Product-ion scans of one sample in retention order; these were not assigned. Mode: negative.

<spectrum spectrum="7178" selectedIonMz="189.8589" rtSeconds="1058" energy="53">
<mz>61.9884 83.9447 143.8666 161.8769 176.9411 189.8583</mz>
<intensity>100.00 3.23 74.56 52.59 2.65 6.49</intensity>
</spectrum>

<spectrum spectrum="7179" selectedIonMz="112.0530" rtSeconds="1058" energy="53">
<mz>51.8692 60.5733 60.8510 71.5899 78.8407 91.9897 112.0531</mz>
<intensity>5.07 5.55 4.71 5.21 5.18 6.14 100.00</intensity>
</spectrum>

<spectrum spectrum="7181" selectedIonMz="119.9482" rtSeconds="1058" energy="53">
<mz>61.9883 66.9014 91.9899 103.9201 108.0140</mz>
<intensity>100.00 7.00 9.54 7.10 7.89</intensity>
</spectrum>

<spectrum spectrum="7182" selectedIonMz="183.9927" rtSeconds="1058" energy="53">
<mz>57.9755 61.0600 68.9958 69.9992 113.9905 144.0263</mz>
<intensity>12.33 8.08 100.00 61.38 18.99 9.45</intensity>
</spectrum>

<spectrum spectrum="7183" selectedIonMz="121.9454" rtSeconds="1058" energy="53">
<mz>52.9414 61.9884 67.8551 75.2374 91.9910</mz>
<intensity>17.87 100.00 19.19 20.53 37.43</intensity>
</spectrum>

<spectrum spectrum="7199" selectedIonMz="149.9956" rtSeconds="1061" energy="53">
<mz>53.6750 55.9079 62.3576 91.8645 91.9907 103.2907</mz>
<intensity>57.18 50.98 48.90 63.23 100.00 65.23</intensity>
</spectrum>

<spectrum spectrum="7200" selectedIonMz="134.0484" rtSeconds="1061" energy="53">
<mz>65.0150 91.9928 92.0264 107.0377 134.0488</mz>
<intensity>16.08 29.25 29.44 51.56 100.00</intensity>
</spectrum>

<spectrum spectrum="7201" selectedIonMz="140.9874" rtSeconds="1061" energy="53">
<mz>56.9578 60.0556 91.9907 136.9230</mz>
<intensity>43.68 42.36 100.00 49.93</intensity>
</spectrum>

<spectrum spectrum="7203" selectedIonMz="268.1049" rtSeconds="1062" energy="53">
<mz>78.0473 79.0253 91.9915 105.9605 113.1496</mz>
<intensity>45.09 42.11 100.00 53.86 47.09</intensity>
</spectrum>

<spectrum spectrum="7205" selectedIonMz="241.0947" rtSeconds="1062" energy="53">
<mz>75.9406 81.0462 89.0076 150.9170</mz>
<intensity>59.47 69.24 57.71 100.00</intensity>
</spectrum>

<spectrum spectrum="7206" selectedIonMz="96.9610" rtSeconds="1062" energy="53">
<mz>68.2446 78.9594 79.9576 96.9610</mz>
<intensity>6.11 93.85 41.33 100.00</intensity>
</spectrum>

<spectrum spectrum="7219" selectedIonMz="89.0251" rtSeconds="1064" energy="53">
<mz>65.0558 71.0142 89.0251</mz>
<intensity>1.75 3.46 100.00</intensity>
</spectrum>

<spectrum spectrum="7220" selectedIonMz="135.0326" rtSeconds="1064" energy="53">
<mz>65.0146 66.0097 89.0251 90.0783 91.9903 92.0263 135.0328</mz>
<intensity>44.70 19.41 36.67 8.85 16.25 100.00 73.58</intensity>
</spectrum>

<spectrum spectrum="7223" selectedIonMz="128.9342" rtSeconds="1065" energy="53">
<mz>51.1921 67.7249 70.7002 78.3466 84.9438 91.9883 91.9933 118.3049</mz>
<intensity>17.69 20.18 18.38 20.45 100.00 24.60 20.92 23.95</intensity>
</spectrum>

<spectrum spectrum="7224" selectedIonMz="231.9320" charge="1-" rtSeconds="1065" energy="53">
<mz>61.9884 99.9267 101.5961 129.4204 147.2197 150.7413</mz>
<intensity>100.00 66.16 33.72 32.91 37.52 41.87</intensity>
</spectrum>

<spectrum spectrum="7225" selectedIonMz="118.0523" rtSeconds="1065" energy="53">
<mz>55.0364 72.0093 74.0250 79.9174 81.0897 91.9882 91.9932 96.9727</mz>
<intensity>31.71 37.30 100.00 27.54 27.88 40.87 74.76 35.84</intensity>
</spectrum>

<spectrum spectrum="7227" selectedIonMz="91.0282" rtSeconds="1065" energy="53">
<mz>50.0554 56.3190 58.1410 71.5957</mz>
<intensity>82.37 100.00 87.60 86.82</intensity>
</spectrum>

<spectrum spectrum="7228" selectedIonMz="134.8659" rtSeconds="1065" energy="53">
<mz>65.0146 66.0098 85.9931 89.0251 92.0261 134.8670</mz>
<intensity>41.77 16.58 7.08 26.29 100.00 37.79</intensity>
</spectrum>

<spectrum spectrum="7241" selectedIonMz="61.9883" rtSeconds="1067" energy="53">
<mz>61.9883</mz>
<intensity>100.00</intensity>
</spectrum>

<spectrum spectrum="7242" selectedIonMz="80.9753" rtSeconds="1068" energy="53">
<mz>55.5306 56.0891 57.9407 72.3779 78.8966</mz>
<intensity>76.51 73.54 95.02 84.57 100.00</intensity>
</spectrum>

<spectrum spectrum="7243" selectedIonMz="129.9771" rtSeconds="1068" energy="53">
<mz>61.9883 94.3361</mz>
<intensity>100.00 3.24</intensity>
</spectrum>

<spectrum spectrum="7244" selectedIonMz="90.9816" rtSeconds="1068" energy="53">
<mz>58.3544 59.3630 64.0825 67.5995 68.6258 72.9236 78.6848</mz>
<intensity>80.96 84.23 100.00 86.77 89.40 82.03 92.82</intensity>
</spectrum>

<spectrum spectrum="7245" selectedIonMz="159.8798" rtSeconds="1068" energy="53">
<mz>61.9884 82.0893 86.9321 91.9915 139.8642 141.8696 159.8800</mz>
<intensity>100.00 14.03 12.46 20.64 15.52 49.73 30.22</intensity>
</spectrum>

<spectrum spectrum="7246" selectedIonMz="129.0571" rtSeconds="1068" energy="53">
<mz>50.2951 56.3746 65.2157 84.9438 119.0183 120.1840</mz>
<intensity>15.92 17.98 16.94 100.00 19.09 17.74</intensity>
</spectrum>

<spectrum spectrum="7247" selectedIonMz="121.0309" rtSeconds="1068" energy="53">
<mz>60.8798 81.1652 109.2021 121.0309</mz>
<intensity>22.68 23.34 22.74 100.00</intensity>
</spectrum>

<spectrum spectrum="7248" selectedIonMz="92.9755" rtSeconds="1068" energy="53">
<mz>50.9745 59.8897 65.0146</mz>
<intensity>52.64 56.79 100.00</intensity>
</spectrum>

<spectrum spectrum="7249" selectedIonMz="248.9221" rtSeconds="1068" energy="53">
<mz>82.1070 91.9890 91.9939 141.0604</mz>
<intensity>71.04 100.00 80.96 69.38</intensity>
</spectrum>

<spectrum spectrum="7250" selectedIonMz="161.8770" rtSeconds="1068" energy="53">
<mz>55.9212 63.0092 143.8667 161.8772</mz>
<intensity>44.90 46.80 100.00 68.12</intensity>
</spectrum>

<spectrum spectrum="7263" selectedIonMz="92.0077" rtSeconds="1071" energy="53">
<mz>53.4815 55.6223 59.2830 68.1569 68.9675 71.9237 72.1215</mz>
<intensity>90.16 95.52 98.10 98.37 98.98 100.00 99.73</intensity>
</spectrum>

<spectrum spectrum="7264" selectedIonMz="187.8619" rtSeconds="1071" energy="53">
<mz>61.9883 141.8695 159.8801 187.8619</mz>
<intensity>100.00 64.79 38.04 5.31</intensity>
</spectrum>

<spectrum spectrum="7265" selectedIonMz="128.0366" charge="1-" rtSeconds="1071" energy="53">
<mz>55.6561 83.6593 91.9885 128.0369</mz>
<intensity>6.00 7.24 11.79 100.00</intensity>
</spectrum>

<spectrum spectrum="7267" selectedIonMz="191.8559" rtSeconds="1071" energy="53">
<mz>61.9883 138.9193 145.8533 145.8639 150.8847 163.8750 188.2212</mz>
<intensity>100.00 12.08 13.22 40.72 11.43 23.13 11.82</intensity>
</spectrum>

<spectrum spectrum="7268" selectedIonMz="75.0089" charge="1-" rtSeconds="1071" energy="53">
<mz>52.3039 58.6009 59.7853 60.4200 62.7915 75.0091</mz>
<intensity>9.23 11.60 9.86 9.72 11.41 100.00</intensity>
</spectrum>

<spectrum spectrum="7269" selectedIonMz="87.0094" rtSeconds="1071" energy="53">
<mz>51.8782 53.0056 53.6187 54.0012 56.7630 87.0093</mz>
<intensity>51.56 75.24 54.00 59.91 52.49 100.00</intensity>
</spectrum>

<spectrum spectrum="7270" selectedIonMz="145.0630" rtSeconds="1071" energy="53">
<mz>56.3102 58.0004 62.0213 70.7623 84.2370 85.4756 96.6910</mz>
<intensity>80.47 70.21 78.37 83.40 89.31 100.00 83.79</intensity>
</spectrum>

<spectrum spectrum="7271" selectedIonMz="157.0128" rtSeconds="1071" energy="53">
<mz>86.9145 89.0252 91.9930 128.9000</mz>
<intensity>26.66 100.00 30.22 27.37</intensity>
</spectrum>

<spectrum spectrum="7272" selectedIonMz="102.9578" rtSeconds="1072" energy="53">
<mz>55.8022 69.1162 75.7346 91.9905</mz>
<intensity>87.50 90.62 96.97 100.00</intensity>
</spectrum>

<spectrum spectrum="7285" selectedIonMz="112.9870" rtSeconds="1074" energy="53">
<mz>68.9958 91.9904 112.9871</mz>
<intensity>100.00 2.72 3.97</intensity>
</spectrum>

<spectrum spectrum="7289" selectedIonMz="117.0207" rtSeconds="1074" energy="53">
<mz>64.0827 73.0297 103.9760 117.0207</mz>
<intensity>10.03 100.00 12.68 21.84</intensity>
</spectrum>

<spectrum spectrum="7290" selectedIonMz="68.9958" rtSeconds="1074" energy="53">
<mz>69.0099</mz>
<intensity>100.00</intensity>
</spectrum>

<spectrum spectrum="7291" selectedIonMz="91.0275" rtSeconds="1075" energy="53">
<mz>56.2117 58.0596 69.9509 84.2125</mz>
<intensity>100.00 91.94 90.92 94.63</intensity>
</spectrum>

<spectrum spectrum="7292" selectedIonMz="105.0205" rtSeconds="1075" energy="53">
<mz>53.1602 58.5592 59.0138 63.1200 91.9928 94.6940</mz>
<intensity>6.26 6.58 100.00 7.06 7.69 7.57</intensity>
</spectrum>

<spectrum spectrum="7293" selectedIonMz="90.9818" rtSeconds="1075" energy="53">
<mz>55.5134 65.2178 86.7136</mz>
<intensity>67.14 97.46 100.00</intensity>
</spectrum>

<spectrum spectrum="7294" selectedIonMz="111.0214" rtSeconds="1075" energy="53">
<mz>53.8133 65.8566 71.0994 75.2103 78.9595 111.0217</mz>
<intensity>36.23 37.65 34.33 38.33 38.45 100.00</intensity>
</spectrum>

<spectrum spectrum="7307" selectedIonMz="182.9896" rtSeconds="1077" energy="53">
<mz>68.9959 112.9871</mz>
<intensity>100.00 24.33</intensity>
</spectrum>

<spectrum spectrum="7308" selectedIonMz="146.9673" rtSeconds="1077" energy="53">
<mz>61.9883</mz>
<intensity>100.00</intensity>
</spectrum>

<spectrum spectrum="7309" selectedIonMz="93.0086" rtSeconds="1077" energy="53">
<mz>55.8733 59.2035 84.7007 85.2948</mz>
<intensity>67.59 70.32 84.86 100.00</intensity>
</spectrum>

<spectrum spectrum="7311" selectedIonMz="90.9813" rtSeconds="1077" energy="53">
<mz>63.3700 64.1527 72.0860</mz>
<intensity>99.41 100.00 96.04</intensity>
</spectrum>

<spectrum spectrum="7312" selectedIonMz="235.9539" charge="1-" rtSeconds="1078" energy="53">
<mz>61.9883 79.1061 81.0265 134.9006</mz>
<intensity>100.00 6.26 5.97 6.13</intensity>
</spectrum>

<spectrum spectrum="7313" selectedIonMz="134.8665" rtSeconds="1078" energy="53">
<mz>58.9324 62.9702 65.0144 66.0099 86.0910 89.0250 92.0262 134.8668</mz>
<intensity>7.00 9.33 53.56 15.48 8.50 22.33 100.00 59.52</intensity>
</spectrum>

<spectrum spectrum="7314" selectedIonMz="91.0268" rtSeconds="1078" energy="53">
<mz>50.2805 55.5075 59.0499 59.6944 64.4923 67.2679 75.7572 81.4687</mz>
<intensity>82.67 79.25 87.50 86.72 94.19 81.84 100.00 87.40</intensity>
</spectrum>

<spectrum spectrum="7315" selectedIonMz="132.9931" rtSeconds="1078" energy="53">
<mz>68.9962 71.0144 72.9935 115.0056</mz>
<intensity>100.00 90.89 25.80 93.02</intensity>
</spectrum>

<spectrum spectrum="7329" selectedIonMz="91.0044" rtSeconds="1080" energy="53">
<mz>50.8691 53.4603 60.8017 60.8223 80.6373</mz>
<intensity>84.96 84.62 100.00 88.18 88.62</intensity>
</spectrum>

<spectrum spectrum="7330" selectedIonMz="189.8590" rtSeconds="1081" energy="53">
<mz>61.9884 70.9859 88.8737 143.8664 161.8771 189.8591</mz>
<intensity>100.00 2.02 2.38 60.69 40.72 4.45</intensity>
</spectrum>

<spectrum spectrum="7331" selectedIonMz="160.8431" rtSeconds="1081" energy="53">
<mz>91.9899 108.5588 160.8433</mz>
<intensity>6.25 4.77 100.00</intensity>
</spectrum>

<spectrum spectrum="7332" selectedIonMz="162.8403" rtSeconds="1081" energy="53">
<mz>58.9715 61.9885 91.9913 162.8405</mz>
<intensity>3.33 13.45 7.15 100.00</intensity>
</spectrum>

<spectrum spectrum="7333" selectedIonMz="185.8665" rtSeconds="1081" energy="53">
<mz>61.9883 63.0676 73.0762 139.8739 157.8851</mz>
<intensity>100.00 17.59 18.38 61.72 47.66</intensity>
</spectrum>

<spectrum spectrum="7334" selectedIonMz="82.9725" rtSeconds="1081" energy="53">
<mz>52.0848 53.1217 57.6083 66.4316 67.6822 79.8227</mz>
<intensity>78.61 87.65 95.33 85.20 75.68 100.00</intensity>
</spectrum>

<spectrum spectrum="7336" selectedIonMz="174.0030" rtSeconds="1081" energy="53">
<mz>61.9884 65.8098 75.0569 91.9929</mz>
<intensity>100.00 9.56 10.43 12.41</intensity>
</spectrum>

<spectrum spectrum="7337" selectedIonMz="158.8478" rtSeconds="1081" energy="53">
<mz>59.0799 77.9633 91.9919 130.9854 145.1808 147.8727</mz>
<intensity>55.81 60.84 83.15 100.00 69.58 84.13</intensity>
</spectrum>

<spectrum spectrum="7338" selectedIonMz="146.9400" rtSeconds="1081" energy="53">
<mz>61.9883</mz>
<intensity>100.00</intensity>
</spectrum>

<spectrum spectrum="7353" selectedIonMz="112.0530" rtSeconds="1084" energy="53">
<mz>53.1826 75.9657 90.6560 112.0532</mz>
<intensity>6.30 5.27 5.52 100.00</intensity>
</spectrum>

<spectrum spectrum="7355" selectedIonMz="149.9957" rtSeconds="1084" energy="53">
<mz>56.6331 68.3212 76.6635 82.6926 91.9865 91.9923</mz>
<intensity>73.00 83.98 78.08 72.61 74.17 100.00</intensity>
</spectrum>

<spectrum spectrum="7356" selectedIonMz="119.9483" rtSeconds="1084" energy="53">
<mz>50.0623 61.9883 65.8870 91.9890</mz>
<intensity>6.27 100.00 5.87 8.49</intensity>
</spectrum>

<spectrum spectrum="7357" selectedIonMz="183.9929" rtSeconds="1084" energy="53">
<mz>56.9907 57.9757 68.9959 69.9992 91.9907 106.9107 113.9898 147.9380 161.8141 179.8866</mz>
<intensity>7.27 15.61 100.00 42.65 10.69 8.06 8.44 7.98 7.43 8.12</intensity>
</spectrum>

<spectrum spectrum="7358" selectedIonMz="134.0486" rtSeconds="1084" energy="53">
<mz>52.4950 55.3794 56.8596 86.6979 107.0376 110.4199 129.5377 134.0486</mz>
<intensity>14.04 13.44 13.02 20.47 54.88 17.22 15.45 100.00</intensity>
</spectrum>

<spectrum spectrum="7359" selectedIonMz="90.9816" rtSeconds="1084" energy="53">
<mz>50.3137 52.4083 66.0380 73.7836 76.8229 86.7086</mz>
<intensity>58.35 65.33 68.31 67.97 67.87 100.00</intensity>
</spectrum>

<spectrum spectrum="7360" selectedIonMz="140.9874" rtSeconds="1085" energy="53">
<mz>64.4154 113.4488 129.5115 132.3406</mz>
<intensity>78.52 90.09 93.80 100.00</intensity>
</spectrum>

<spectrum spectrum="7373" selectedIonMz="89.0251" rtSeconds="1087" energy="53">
<mz>58.7394 59.2479 64.1032 68.9193 71.0141 89.0251</mz>
<intensity>1.65 1.73 1.59 2.04 2.38 100.00</intensity>
</spectrum>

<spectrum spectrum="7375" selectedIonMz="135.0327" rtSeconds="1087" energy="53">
<mz>65.0146 66.0099 66.0247 89.0252 92.0263 135.0327</mz>
<intensity>37.65 20.28 5.90 29.44 100.00 43.73</intensity>
</spectrum>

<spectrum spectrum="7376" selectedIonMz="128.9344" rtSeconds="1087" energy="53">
<mz>84.9436 91.9913 103.9856</mz>
<intensity>100.00 33.37 17.63</intensity>
</spectrum>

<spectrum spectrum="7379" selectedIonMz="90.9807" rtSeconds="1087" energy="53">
<mz>54.8886 56.4954 77.6678</mz>
<intensity>85.40 100.00 80.62</intensity>
</spectrum>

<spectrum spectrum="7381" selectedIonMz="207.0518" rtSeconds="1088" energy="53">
<mz>61.9492 61.9884 130.0541 130.1007 139.0372 163.1599</mz>
<intensity>75.83 87.06 67.53 82.37 71.58 100.00</intensity>
</spectrum>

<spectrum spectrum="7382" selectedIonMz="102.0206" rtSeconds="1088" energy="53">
<mz>51.7907 52.4906</mz>
<intensity>79.69 100.00</intensity>
</spectrum>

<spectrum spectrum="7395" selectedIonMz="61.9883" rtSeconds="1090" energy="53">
<mz>61.9884</mz>
<intensity>100.00</intensity>
</spectrum>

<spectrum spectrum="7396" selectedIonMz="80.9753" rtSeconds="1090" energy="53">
<mz>54.7154 67.2664 77.5931</mz>
<intensity>97.22 97.61 100.00</intensity>
</spectrum>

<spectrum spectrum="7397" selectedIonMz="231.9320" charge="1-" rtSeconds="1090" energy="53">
<mz>52.0350 61.9884 99.9270 188.9812</mz>
<intensity>21.84 100.00 94.04 24.94</intensity>
</spectrum>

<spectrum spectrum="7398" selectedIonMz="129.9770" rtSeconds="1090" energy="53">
<mz>61.9883 91.9895 91.9943 110.9438 126.1404</mz>
<intensity>100.00 7.12 4.08 3.61 3.19</intensity>
</spectrum>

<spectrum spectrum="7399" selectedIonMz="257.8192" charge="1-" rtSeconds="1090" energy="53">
<mz>91.9895 127.0962 134.0923 151.8504 168.0211 232.2636</mz>
<intensity>100.00 44.07 46.88 48.29 47.36 41.53</intensity>
</spectrum>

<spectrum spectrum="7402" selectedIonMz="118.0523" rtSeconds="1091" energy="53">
<mz>63.8866 74.0251 91.9893 97.0457</mz>
<intensity>38.48 100.00 61.08 43.60</intensity>
</spectrum>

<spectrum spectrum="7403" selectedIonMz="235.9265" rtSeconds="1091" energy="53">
<mz>61.9883 91.9913 102.0698 147.0235 191.8196</mz>
<intensity>100.00 18.23 8.66 8.87 8.16</intensity>
</spectrum>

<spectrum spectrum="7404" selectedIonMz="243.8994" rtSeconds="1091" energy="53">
<mz>61.9883 82.0282 91.9902 139.8241 202.8626</mz>
<intensity>83.01 38.18 100.00 45.36 54.74</intensity>
</spectrum>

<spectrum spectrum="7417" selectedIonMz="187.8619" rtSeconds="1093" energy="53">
<mz>61.9883 141.8695 159.8800 187.8624</mz>
<intensity>100.00 64.84 47.24 5.70</intensity>
</spectrum>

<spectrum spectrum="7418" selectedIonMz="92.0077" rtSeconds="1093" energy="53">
<mz>55.9550 56.9032 68.8683 79.5048 88.4956</mz>
<intensity>67.29 67.12 89.58 79.45 100.00</intensity>
</spectrum>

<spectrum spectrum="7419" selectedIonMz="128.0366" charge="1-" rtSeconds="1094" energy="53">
<mz>53.9878 78.9601 82.0309 104.8904 128.0368</mz>
<intensity>4.98 7.34 7.49 6.69 100.00</intensity>
</spectrum>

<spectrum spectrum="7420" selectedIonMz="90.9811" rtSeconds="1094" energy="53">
<mz>53.4895 58.1448 64.6220 80.3664</mz>
<intensity>87.45 90.58 100.00 96.39</intensity>
</spectrum>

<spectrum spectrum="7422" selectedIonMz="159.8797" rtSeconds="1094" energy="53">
<mz>61.9883 73.9823 86.0915 141.8697 159.8800</mz>
<intensity>100.00 15.25 16.10 77.93 38.99</intensity>
</spectrum>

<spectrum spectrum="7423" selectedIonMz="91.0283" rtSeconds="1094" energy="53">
<mz>51.1958 56.2837 66.2138 66.9799</mz>
<intensity>98.83 84.03 100.00 92.48</intensity>
</spectrum>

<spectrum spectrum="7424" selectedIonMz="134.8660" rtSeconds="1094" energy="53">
<mz>65.0146 66.0097 78.8810 89.0250 92.0263 96.9307 104.8912 134.8667</mz>
<intensity>34.35 8.15 6.17 14.44 100.00 8.76 7.08 51.61</intensity>
</spectrum>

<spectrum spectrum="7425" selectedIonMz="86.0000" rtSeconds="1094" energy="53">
<mz>51.7032 51.8101 72.1750 78.1943 83.1121 86.0003</mz>
<intensity>25.54 30.13 29.98 33.52 32.86 100.00</intensity>
</spectrum>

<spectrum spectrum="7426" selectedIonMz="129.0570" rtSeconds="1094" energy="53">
<mz>60.0650 61.3270 79.2473 81.5991 84.9437 86.7026 103.2152</mz>
<intensity>23.88 19.96 21.52 23.50 100.00 23.02 24.30</intensity>
</spectrum>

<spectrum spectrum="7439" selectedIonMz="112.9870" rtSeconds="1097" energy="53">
<mz>68.9958 112.9873</mz>
<intensity>100.00 4.64</intensity>
</spectrum>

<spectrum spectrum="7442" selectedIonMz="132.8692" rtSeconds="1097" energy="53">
<mz>50.9500 60.0833 68.9959 71.0141 115.0050 132.8692</mz>
<intensity>10.32 9.73 52.44 40.31 22.80 100.00</intensity>
</spectrum>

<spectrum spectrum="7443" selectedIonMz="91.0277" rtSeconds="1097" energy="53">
<mz>52.8746 69.2332</mz>
<intensity>100.00 94.68</intensity>
</spectrum>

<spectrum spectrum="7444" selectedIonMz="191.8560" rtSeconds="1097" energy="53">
<mz>50.0712 52.9863 61.8867 61.9885 81.0482 129.1264 145.8645 163.8746</mz>
<intensity>8.83 9.92 10.63 100.00 12.17 12.30 37.77 39.87</intensity>
</spectrum>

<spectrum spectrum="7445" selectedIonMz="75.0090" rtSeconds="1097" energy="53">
<mz>52.4727 66.0588 75.0091</mz>
<intensity>6.92 8.95 100.00</intensity>
</spectrum>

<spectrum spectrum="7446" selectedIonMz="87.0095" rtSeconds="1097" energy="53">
<mz>55.1920 56.3637 62.9294 78.7372 87.0097</mz>
<intensity>79.54 77.69 86.47 87.84 100.00</intensity>
</spectrum>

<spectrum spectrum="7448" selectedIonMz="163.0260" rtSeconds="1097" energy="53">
<mz>53.9589 56.9697 61.9883 81.9241 99.0193 147.8893</mz>
<intensity>27.07 26.04 100.00 30.29 35.28 37.97</intensity>
</spectrum>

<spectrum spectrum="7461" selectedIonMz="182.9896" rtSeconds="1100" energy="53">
<mz>68.9959 112.9871</mz>
<intensity>100.00 24.24</intensity>
</spectrum>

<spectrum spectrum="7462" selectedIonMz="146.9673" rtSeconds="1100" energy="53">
<mz>61.9884</mz>
<intensity>100.00</intensity>
</spectrum>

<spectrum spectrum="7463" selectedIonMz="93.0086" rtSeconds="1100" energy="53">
<mz>56.6167 62.5933 65.0146 66.1249 71.2121 86.7200</mz>
<intensity>70.25 63.67 100.00 71.03 62.28 70.12</intensity>
</spectrum>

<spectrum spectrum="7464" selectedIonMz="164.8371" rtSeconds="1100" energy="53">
<mz>51.0326 52.9341 70.0810 78.9595 96.9612 122.0370 164.8373</mz>
<intensity>13.81 11.76 13.38 45.17 30.22 16.04 100.00</intensity>
</spectrum>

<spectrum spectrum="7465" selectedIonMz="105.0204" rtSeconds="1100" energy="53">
<mz>59.0137 72.9447 91.9913 100.0519</mz>
<intensity>100.00 9.36 10.71 8.33</intensity>
</spectrum>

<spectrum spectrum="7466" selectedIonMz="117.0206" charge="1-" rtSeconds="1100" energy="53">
<mz>73.0298 82.1008 99.9272 117.0210</mz>
<intensity>100.00 15.64 22.30 36.01</intensity>
</spectrum>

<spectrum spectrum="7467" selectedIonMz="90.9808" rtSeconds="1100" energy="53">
<mz>51.3412 66.7026 74.9418</mz>
<intensity>89.50 100.00 91.36</intensity>
</spectrum>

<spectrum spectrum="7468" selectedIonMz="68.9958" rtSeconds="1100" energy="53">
<mz>63.9871</mz>
<intensity>100.00</intensity>
</spectrum>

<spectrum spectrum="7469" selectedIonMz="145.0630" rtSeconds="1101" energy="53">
<mz>54.9632 88.9136 93.0039 101.0740</mz>
<intensity>77.73 88.23 100.00 97.41</intensity>
</spectrum>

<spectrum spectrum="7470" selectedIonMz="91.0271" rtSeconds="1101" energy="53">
<mz>51.8173</mz>
<intensity>100.00</intensity>
</spectrum>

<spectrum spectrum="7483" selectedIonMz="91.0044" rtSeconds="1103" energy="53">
<mz>51.2168 60.2097 77.3274</mz>
<intensity>100.00 84.86 89.31</intensity>
</spectrum>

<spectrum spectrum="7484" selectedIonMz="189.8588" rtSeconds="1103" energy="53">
<mz>56.0472 61.9883 78.8788 91.9900 94.0546 143.8666 161.8770 189.8598</mz>
<intensity>2.02 100.00 2.63 3.91 2.24 52.83 34.45 6.09</intensity>
</spectrum>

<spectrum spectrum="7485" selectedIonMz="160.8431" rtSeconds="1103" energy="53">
<mz>52.3889 54.0154 67.2262 73.8438 94.5380 160.8434</mz>
<intensity>4.82 4.70 5.28 5.55 5.96 100.00</intensity>
</spectrum>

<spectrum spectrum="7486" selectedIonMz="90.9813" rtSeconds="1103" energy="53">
<mz>51.0367 58.2116 70.3646</mz>
<intensity>100.00 96.10 99.15</intensity>
</spectrum>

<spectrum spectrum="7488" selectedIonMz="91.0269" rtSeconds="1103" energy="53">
<mz>67.8420 77.6884 78.6231 86.7272 91.0302</mz>
<intensity>61.23 64.50 63.09 100.00 97.31</intensity>
</spectrum>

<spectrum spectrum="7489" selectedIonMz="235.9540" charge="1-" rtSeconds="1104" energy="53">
<mz>51.0267 60.0799 61.9883 91.9888 91.9937</mz>
<intensity>8.00 8.01 100.00 9.69 11.63</intensity>
</spectrum>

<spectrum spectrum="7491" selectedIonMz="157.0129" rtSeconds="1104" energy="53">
<mz>73.9888 89.0252 91.9902 91.9956 120.1091</mz>
<intensity>42.55 100.00 91.02 41.02 43.60</intensity>
</spectrum>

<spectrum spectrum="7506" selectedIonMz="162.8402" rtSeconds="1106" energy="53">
<mz>53.0673 61.9884 72.9863 91.9924 92.0976 151.8812 162.8403</mz>
<intensity>5.76 32.40 6.12 16.75 7.18 7.62 100.00</intensity>
</spectrum>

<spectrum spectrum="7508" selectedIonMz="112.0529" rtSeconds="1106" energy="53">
<mz>51.6745 59.0096 67.6438 68.8161 88.7136 107.6374 112.0529</mz>
<intensity>6.01 6.03 5.24 6.08 5.96 7.68 100.00</intensity>
</spectrum>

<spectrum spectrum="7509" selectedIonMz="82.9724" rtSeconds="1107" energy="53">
<mz>68.2205</mz>
<intensity>100.00</intensity>
</spectrum>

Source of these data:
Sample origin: Mus musculus
MS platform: Thermo Q Exactive Orbitrap
Preparation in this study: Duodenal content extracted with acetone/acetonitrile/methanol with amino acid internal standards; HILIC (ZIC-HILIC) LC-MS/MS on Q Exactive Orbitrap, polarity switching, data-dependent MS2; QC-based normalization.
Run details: time: 4 h after injection; material: duodenum intestinal content; dose: 3 µg per mouse; treatment: intracerebroventricular leptin; sample source: Intestinal content
Dataset: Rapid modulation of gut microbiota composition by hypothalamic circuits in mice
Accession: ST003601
